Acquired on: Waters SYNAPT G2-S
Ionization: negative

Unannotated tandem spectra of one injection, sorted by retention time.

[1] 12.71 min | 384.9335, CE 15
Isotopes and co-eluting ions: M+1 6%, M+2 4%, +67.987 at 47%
mz:112.9861 int:1000; mz:181.9932 int:260; mz:202.1123 int:195; mz:236.0168 int:260; mz:293.9015 int:338; mz:371.1005 int:636

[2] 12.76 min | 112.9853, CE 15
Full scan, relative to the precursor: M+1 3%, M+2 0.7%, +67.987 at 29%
mz:64.3253 int:476; mz:70.2577 int:380; mz:72.7998 int:380; mz:73.3402 int:614; mz:78.8235 int:619; mz:81.3329 int:620; mz:93.1017 int:600; mz:94.1118 int:640; mz:96.5556 int:380; mz:97.9313 int:420; mz:98.5185 int:360; mz:103.6782 int:1000

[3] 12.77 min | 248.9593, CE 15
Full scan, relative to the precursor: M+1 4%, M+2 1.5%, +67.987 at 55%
mz:87.2413 int:1000; mz:111.1238 int:634; mz:112.9837 int:409; mz:150.0015 int:409; mz:163.2356 int:552

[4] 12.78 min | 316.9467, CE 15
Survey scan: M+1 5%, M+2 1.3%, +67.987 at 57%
mz:112.9859 int:482; mz:116.9307 int:642; mz:159.8962 int:469; mz:167.0350 int:1000; mz:181.0499 int:573; mz:189.0098 int:243; mz:230.1676 int:295; mz:287.1336 int:712

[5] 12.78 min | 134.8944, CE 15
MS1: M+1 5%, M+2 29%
mz:99.9268 int:1000; mz:107.0374 int:613; mz:134.8922 int:557; mz:134.8981 int:779

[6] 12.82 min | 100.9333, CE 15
mz:99.9231 int:1000

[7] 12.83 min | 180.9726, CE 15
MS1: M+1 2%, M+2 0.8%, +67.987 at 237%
mz:116.9292 int:395; mz:119.0476 int:1000; mz:119.0536 int:372

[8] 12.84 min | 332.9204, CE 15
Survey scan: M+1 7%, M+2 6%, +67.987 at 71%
mz:136.9098 int:517; mz:188.8778 int:586; mz:228.9863 int:723; mz:248.0952 int:1000; mz:251.0488 int:793; mz:321.0728 int:689

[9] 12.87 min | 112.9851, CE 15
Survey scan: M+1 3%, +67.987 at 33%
mz:55.5505 int:410; mz:64.7791 int:706; mz:66.1903 int:311; mz:85.2042 int:314; mz:85.4152 int:412; mz:88.1100 int:333; mz:91.1603 int:373; mz:92.1583 int:722; mz:92.2653 int:443; mz:99.9271 int:1000

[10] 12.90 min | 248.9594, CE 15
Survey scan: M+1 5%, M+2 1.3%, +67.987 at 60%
mz:95.9768 int:446; mz:150.0199 int:224; mz:157.0539 int:1000; mz:194.0518 int:358

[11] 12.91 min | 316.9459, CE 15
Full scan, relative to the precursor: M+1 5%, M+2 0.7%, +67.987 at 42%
mz:112.9840 int:385; mz:130.9462 int:641; mz:167.0329 int:692; mz:248.0726 int:1000; mz:249.1481 int:1000

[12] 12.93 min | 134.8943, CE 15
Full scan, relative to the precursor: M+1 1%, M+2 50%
mz:99.9262 int:208; mz:134.8938 int:1000

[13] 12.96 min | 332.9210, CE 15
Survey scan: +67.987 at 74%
mz:112.9860 int:909; mz:117.9292 int:1000; mz:186.9976 int:455; mz:260.9042 int:515; mz:265.0428 int:727; mz:265.1406 int:545; mz:265.8583 int:667; mz:267.1574 int:485; mz:274.9748 int:485; mz:309.1219 int:1000

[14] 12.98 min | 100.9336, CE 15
mz:54.6918 int:875; mz:100.9331 int:1000

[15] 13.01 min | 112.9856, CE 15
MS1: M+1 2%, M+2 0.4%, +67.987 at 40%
mz:55.8977 int:814; mz:69.8590 int:442; mz:77.4939 int:488; mz:78.1817 int:1000; mz:85.0077 int:628; mz:90.9618 int:624; mz:103.5614 int:837

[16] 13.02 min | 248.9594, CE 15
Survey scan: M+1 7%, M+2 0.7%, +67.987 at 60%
mz:91.2281 int:654; mz:120.9901 int:539; mz:137.4237 int:846; mz:166.3880 int:577; mz:218.0835 int:1000

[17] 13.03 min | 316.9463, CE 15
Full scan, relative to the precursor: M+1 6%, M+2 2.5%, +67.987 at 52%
mz:112.9861 int:1000; mz:161.0174 int:285; mz:236.8922 int:342; mz:244.9697 int:684

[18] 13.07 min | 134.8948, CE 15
mz:99.9254 int:1000; mz:134.8950 int:811

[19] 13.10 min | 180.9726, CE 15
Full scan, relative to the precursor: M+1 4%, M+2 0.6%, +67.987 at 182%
mz:56.6138 int:222; mz:119.0504 int:238; mz:140.0294 int:1000

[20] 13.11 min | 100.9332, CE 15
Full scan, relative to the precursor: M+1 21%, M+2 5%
mz:99.9262 int:1000; mz:100.9243 int:828; mz:100.9375 int:436

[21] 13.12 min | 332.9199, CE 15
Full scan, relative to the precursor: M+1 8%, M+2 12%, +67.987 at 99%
mz:100.9254 int:318; mz:100.9330 int:773; mz:112.9845 int:705; mz:127.1134 int:318; mz:150.0447 int:386; mz:163.0383 int:568; mz:196.0117 int:364; mz:230.0944 int:886; mz:267.1441 int:545; mz:278.9481 int:432; mz:291.0599 int:1000

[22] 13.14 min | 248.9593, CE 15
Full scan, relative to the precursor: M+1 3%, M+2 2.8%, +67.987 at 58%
mz:121.0309 int:202; mz:137.9418 int:202; mz:147.1276 int:177; mz:154.9421 int:562; mz:171.9894 int:214; mz:181.1212 int:214; mz:205.1404 int:326; mz:206.0382 int:315; mz:209.0680 int:292; mz:209.8298 int:236; mz:222.8682 int:326; mz:231.9111 int:180; mz:233.2250 int:169; mz:240.7662 int:1000

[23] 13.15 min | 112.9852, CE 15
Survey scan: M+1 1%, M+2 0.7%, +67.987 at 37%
mz:99.9245 int:1000

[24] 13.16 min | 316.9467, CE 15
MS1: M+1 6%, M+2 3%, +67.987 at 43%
mz:92.9204 int:607; mz:112.0028 int:679; mz:112.9829 int:857; mz:130.0382 int:607; mz:137.1249 int:679; mz:159.8916 int:1000; mz:275.1562 int:929

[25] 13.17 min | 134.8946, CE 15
mz:99.9273 int:1000; mz:118.8963 int:842

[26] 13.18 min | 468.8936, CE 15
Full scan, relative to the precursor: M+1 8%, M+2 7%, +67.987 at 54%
mz:84.9915 int:86; mz:89.0236 int:52; mz:104.9293 int:121; mz:112.9852 int:1000; mz:113.0961 int:52; mz:113.9897 int:134; mz:114.9909 int:193; mz:163.0391 int:72; mz:173.1202 int:79; mz:180.9710 int:76; mz:204.8992 int:72; mz:217.8563 int:59; mz:248.9601 int:76; mz:265.1489 int:52; mz:355.1140 int:55; mz:371.6885 int:59; mz:440.3755 int:83; mz:441.2835 int:55

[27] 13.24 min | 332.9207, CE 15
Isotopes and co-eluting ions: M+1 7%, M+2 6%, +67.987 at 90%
mz:112.9860 int:1000; mz:169.9975 int:129; mz:180.9750 int:279; mz:188.0841 int:190; mz:207.1382 int:150; mz:218.9790 int:177; mz:220.0026 int:116; mz:227.9731 int:136; mz:252.0791 int:109; mz:263.1276 int:136; mz:265.1487 int:116; mz:288.0065 int:184

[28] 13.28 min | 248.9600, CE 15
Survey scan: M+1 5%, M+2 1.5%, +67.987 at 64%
mz:65.9783 int:678; mz:78.0628 int:441; mz:80.9083 int:441; mz:81.8717 int:390; mz:91.0600 int:439; mz:109.9682 int:491; mz:140.1357 int:390; mz:141.1340 int:373; mz:160.0570 int:356; mz:170.0938 int:458; mz:175.8736 int:796; mz:181.2129 int:864; mz:183.9191 int:441; mz:208.1243 int:458; mz:208.7836 int:1000; mz:210.0956 int:508; mz:227.9790 int:491; mz:244.2726 int:1000

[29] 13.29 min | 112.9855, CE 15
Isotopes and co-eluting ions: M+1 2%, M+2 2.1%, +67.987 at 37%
mz:95.6851 int:1000; mz:96.9529 int:483

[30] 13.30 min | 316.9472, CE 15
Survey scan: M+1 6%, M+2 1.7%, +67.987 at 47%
mz:112.9856 int:1000; mz:116.9282 int:157; mz:140.9953 int:174; mz:200.0252 int:116; mz:220.1193 int:149

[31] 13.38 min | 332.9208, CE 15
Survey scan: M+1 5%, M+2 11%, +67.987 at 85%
mz:84.9897 int:265; mz:101.0238 int:324; mz:112.9846 int:1000; mz:116.9262 int:365; mz:143.0023 int:297; mz:146.9346 int:203; mz:163.0977 int:270; mz:170.0596 int:419; mz:189.9718 int:500; mz:196.0111 int:297; mz:206.0468 int:500; mz:234.0663 int:311; mz:246.1901 int:392; mz:249.0996 int:527; mz:256.0942 int:243; mz:273.9035 int:743

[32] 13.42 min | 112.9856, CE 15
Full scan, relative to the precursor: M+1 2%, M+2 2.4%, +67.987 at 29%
mz:66.0137 int:371; mz:69.8986 int:443; mz:71.9532 int:165; mz:84.0371 int:233; mz:96.8780 int:1000

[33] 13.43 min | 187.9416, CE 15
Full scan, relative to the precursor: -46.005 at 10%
mz:52.9550 int:524; mz:78.7325 int:370; mz:98.9553 int:1000; mz:99.1686 int:467; mz:133.3929 int:405; mz:170.1806 int:548

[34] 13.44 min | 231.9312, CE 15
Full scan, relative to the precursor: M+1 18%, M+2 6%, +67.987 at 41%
mz:83.9319 int:500; mz:96.9390 int:637; mz:97.9459 int:193; mz:98.9552 int:1000; mz:99.9528 int:159; mz:100.9589 int:512; mz:130.9365 int:294; mz:140.9271 int:296; mz:142.9447 int:387; mz:143.9488 int:205; mz:143.9764 int:238; mz:154.9458 int:273; mz:157.9317 int:239; mz:166.8701 int:728; mz:210.8295 int:250

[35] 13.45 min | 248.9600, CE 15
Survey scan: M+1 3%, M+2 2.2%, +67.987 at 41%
mz:135.9144 int:221; mz:147.9042 int:1000; mz:150.0553 int:529

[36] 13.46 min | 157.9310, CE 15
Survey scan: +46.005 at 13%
mz:78.7791 int:428; mz:116.9877 int:1000

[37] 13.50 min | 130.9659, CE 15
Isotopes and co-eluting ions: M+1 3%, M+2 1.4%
mz:101.7622 int:1000; mz:125.7539 int:882

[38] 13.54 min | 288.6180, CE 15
mz:87.9190 int:246; mz:93.9130 int:229; mz:96.9615 int:551; mz:99.9278 int:237; mz:106.1450 int:261; mz:106.9780 int:290; mz:106.9818 int:439; mz:120.9405 int:280; mz:132.8990 int:322; mz:134.8954 int:220; mz:148.8676 int:229; mz:176.9062 int:1000; mz:190.8549 int:458; mz:199.8011 int:229; mz:199.8498 int:599; mz:199.8588 int:346; mz:200.8501 int:373; mz:283.2729 int:229

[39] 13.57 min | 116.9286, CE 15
mz:99.9263 int:1000; mz:100.1004 int:109; mz:100.9261 int:313; mz:116.9299 int:381

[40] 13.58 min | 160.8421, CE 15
mz:72.9964 int:1000; mz:113.3941 int:773

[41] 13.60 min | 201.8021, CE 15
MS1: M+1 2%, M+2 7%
mz:53.7519 int:291; mz:104.4803 int:246; mz:128.4440 int:246; mz:160.8398 int:1000

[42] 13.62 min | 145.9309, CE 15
mz:52.0405 int:436; mz:55.9023 int:461; mz:95.0696 int:923; mz:103.9135 int:718; mz:105.0632 int:1000

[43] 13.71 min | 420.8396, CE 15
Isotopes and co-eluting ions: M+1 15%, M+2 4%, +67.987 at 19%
mz:102.9486 int:930; mz:102.9526 int:467; mz:107.9067 int:254; mz:130.8883 int:911; mz:144.8667 int:253; mz:146.9385 int:728; mz:149.9089 int:457; mz:151.9236 int:722; mz:172.8639 int:249; mz:174.8791 int:1000; mz:202.8575 int:249; mz:204.8321 int:367; mz:204.8542 int:461; mz:206.8462 int:384; mz:206.8508 int:791; mz:218.8709 int:738; mz:250.8385 int:231; mz:262.8549 int:290

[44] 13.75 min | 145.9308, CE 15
mz:63.0119 int:537; mz:91.8615 int:1000; mz:101.9421 int:567; mz:107.0925 int:406

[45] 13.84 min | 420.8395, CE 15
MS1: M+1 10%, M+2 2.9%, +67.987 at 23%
mz:102.9492 int:586; mz:130.8890 int:458; mz:132.9029 int:154; mz:146.9378 int:143; mz:149.9055 int:375; mz:151.9219 int:271; mz:172.8626 int:147; mz:174.8778 int:1000; mz:195.9157 int:187; mz:206.8494 int:371; mz:218.8697 int:782; mz:222.8417 int:239; mz:239.9020 int:235; mz:250.8396 int:283; mz:271.8440 int:143; mz:301.1380 int:143; mz:332.8097 int:143; mz:377.8070 int:187

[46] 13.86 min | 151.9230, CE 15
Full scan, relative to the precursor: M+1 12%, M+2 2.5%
mz:131.8953 int:1000

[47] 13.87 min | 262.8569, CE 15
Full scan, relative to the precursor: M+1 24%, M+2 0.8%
mz:101.9244 int:469; mz:128.8695 int:438; mz:166.8625 int:1000; mz:227.8683 int:500

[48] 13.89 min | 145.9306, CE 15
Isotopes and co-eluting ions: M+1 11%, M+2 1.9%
mz:55.1190 int:579; mz:63.7202 int:868; mz:98.7801 int:1000; mz:137.8584 int:947

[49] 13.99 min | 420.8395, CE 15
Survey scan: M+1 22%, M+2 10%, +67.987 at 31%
mz:73.0883 int:430; mz:102.9485 int:1000; mz:130.8912 int:280; mz:136.9219 int:300; mz:146.9395 int:520; mz:149.9096 int:950; mz:151.9227 int:620; mz:195.9122 int:450; mz:206.8491 int:636; mz:218.8233 int:640; mz:218.8699 int:850; mz:219.8694 int:240; mz:222.8445 int:240; mz:239.8995 int:320; mz:248.8460 int:270; mz:250.8418 int:360; mz:262.8544 int:380; mz:376.8363 int:280

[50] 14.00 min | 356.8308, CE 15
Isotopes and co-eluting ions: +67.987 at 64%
mz:57.9515 int:81; mz:132.9033 int:62; mz:135.9016 int:70; mz:148.8976 int:322; mz:149.9011 int:410; mz:150.9128 int:146; mz:173.8939 int:81; mz:203.8267 int:190; mz:204.8352 int:95; mz:206.8503 int:1000; mz:207.8517 int:190; mz:221.8293 int:139; mz:224.8325 int:110; mz:227.8488 int:179; mz:245.8616 int:62; mz:250.8381 int:231; mz:250.8454 int:110; mz:266.8308 int:81

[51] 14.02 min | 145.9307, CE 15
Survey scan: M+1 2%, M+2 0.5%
mz:54.8294 int:879; mz:56.4651 int:545; mz:77.7193 int:758; mz:90.1537 int:424; mz:92.2656 int:1000; mz:113.4121 int:455; mz:144.4196 int:818

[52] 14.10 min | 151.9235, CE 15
mz:76.9699 int:1000

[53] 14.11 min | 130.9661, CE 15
mz:71.9240 int:1000

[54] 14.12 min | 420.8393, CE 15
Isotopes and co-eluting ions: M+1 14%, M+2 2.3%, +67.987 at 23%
mz:102.9497 int:363; mz:128.8732 int:176; mz:130.8870 int:384; mz:146.9380 int:277; mz:149.9069 int:321; mz:150.9120 int:289; mz:151.9208 int:189; mz:152.9221 int:220; mz:162.9360 int:251; mz:174.8785 int:208; mz:175.8706 int:233; mz:191.9254 int:233; mz:195.9103 int:258; mz:206.8530 int:308; mz:218.8661 int:384; mz:230.8396 int:201; mz:239.9033 int:1000; mz:250.8360 int:333

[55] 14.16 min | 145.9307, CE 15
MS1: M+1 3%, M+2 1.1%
mz:54.9650 int:746; mz:57.1325 int:527; mz:57.5132 int:1000; mz:92.9071 int:400; mz:93.7212 int:255; mz:115.6848 int:655; mz:126.9127 int:782

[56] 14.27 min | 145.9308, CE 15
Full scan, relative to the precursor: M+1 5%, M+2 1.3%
mz:80.3977 int:1000; mz:81.4540 int:1000; mz:90.0842 int:965; mz:94.6023 int:655; mz:98.9444 int:688; mz:108.6816 int:586

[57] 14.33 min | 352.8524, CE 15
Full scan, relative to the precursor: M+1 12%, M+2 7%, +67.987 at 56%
mz:102.9489 int:753; mz:128.8756 int:356; mz:130.9437 int:241; mz:131.8937 int:288; mz:144.8646 int:274; mz:148.8992 int:343; mz:149.9040 int:117; mz:149.9102 int:870; mz:150.9161 int:192; mz:151.9209 int:562; mz:152.9231 int:384; mz:172.8611 int:219; mz:185.0473 int:616; mz:189.8720 int:272; mz:189.9018 int:1000; mz:195.9129 int:438; mz:206.8486 int:384; mz:250.8384 int:397

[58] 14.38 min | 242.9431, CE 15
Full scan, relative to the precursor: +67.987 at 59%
mz:151.8948 int:1000; mz:164.8931 int:333; mz:170.0953 int:378

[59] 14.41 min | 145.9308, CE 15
mz:60.5201 int:1000; mz:117.0684 int:736; mz:123.9228 int:472; mz:143.4869 int:283; mz:143.8867 int:280

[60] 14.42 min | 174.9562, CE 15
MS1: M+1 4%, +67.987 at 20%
mz:102.9700 int:1000

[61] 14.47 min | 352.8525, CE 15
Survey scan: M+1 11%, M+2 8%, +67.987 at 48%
mz:103.0251 int:280; mz:131.0235 int:313; mz:131.8990 int:922; mz:145.8872 int:247; mz:147.8925 int:412; mz:149.9111 int:1000; mz:150.9053 int:263; mz:166.9102 int:510; mz:172.9434 int:445; mz:195.9105 int:487; mz:195.9163 int:435; mz:206.8392 int:329; mz:206.8597 int:263; mz:239.8981 int:263; mz:240.8541 int:313; mz:291.8362 int:428; mz:305.8217 int:478; mz:308.9683 int:280

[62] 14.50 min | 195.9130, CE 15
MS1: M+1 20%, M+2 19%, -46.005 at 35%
mz:149.9079 int:1000; mz:156.6359 int:875

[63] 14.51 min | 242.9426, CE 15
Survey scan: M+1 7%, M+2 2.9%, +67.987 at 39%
mz:86.9765 int:673; mz:134.8992 int:345; mz:144.8983 int:1000; mz:146.9594 int:291; mz:151.8972 int:563; mz:186.9297 int:255; mz:187.0030 int:436

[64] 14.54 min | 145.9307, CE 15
mz:60.3507 int:591; mz:101.9526 int:280; mz:108.3916 int:344; mz:111.7365 int:161; mz:120.5460 int:1000

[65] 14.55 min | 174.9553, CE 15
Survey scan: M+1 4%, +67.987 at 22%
mz:86.9783 int:1000

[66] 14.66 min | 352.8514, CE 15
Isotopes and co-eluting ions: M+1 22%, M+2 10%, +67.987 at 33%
mz:102.9504 int:470; mz:148.9021 int:192; mz:149.9074 int:217; mz:150.9091 int:332; mz:151.9122 int:447; mz:151.9215 int:1000; mz:151.9255 int:414; mz:174.8795 int:511; mz:175.8813 int:192; mz:189.9802 int:536; mz:195.9138 int:408; mz:219.8593 int:332; mz:289.9083 int:230

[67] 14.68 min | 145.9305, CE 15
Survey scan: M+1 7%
mz:81.0276 int:935; mz:92.7397 int:1000; mz:141.1669 int:484

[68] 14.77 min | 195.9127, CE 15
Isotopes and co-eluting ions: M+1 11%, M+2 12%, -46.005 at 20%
mz:131.8963 int:765; mz:149.9105 int:1000

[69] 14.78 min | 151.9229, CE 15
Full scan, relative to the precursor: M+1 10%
mz:141.5198 int:1000

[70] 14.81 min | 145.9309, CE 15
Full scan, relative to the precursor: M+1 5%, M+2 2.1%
mz:51.1054 int:450; mz:55.9854 int:188; mz:60.3695 int:447; mz:70.5578 int:325; mz:82.3104 int:574; mz:90.5975 int:313; mz:96.5956 int:188; mz:108.5670 int:1000; mz:132.3875 int:488

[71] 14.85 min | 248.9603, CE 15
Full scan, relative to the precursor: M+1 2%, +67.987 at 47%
mz:136.9222 int:1000; mz:152.9186 int:300; mz:163.0119 int:320; mz:180.9117 int:560

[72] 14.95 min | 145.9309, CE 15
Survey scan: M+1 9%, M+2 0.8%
mz:56.4898 int:996; mz:82.3284 int:1000; mz:97.2027 int:640; mz:141.1181 int:640

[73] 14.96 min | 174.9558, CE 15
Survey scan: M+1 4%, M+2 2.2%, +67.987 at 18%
mz:59.2132 int:425; mz:102.9705 int:912; mz:132.0446 int:294; mz:138.0935 int:1000

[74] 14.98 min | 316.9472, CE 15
mz:180.9108 int:428; mz:209.8749 int:571; mz:210.8717 int:797; mz:210.8786 int:346; mz:212.8835 int:286; mz:212.9917 int:388; mz:216.8603 int:367; mz:218.8577 int:633; mz:226.8775 int:1000; mz:229.8556 int:306; mz:263.8487 int:367

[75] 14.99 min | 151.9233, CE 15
mz:109.0177 int:1000
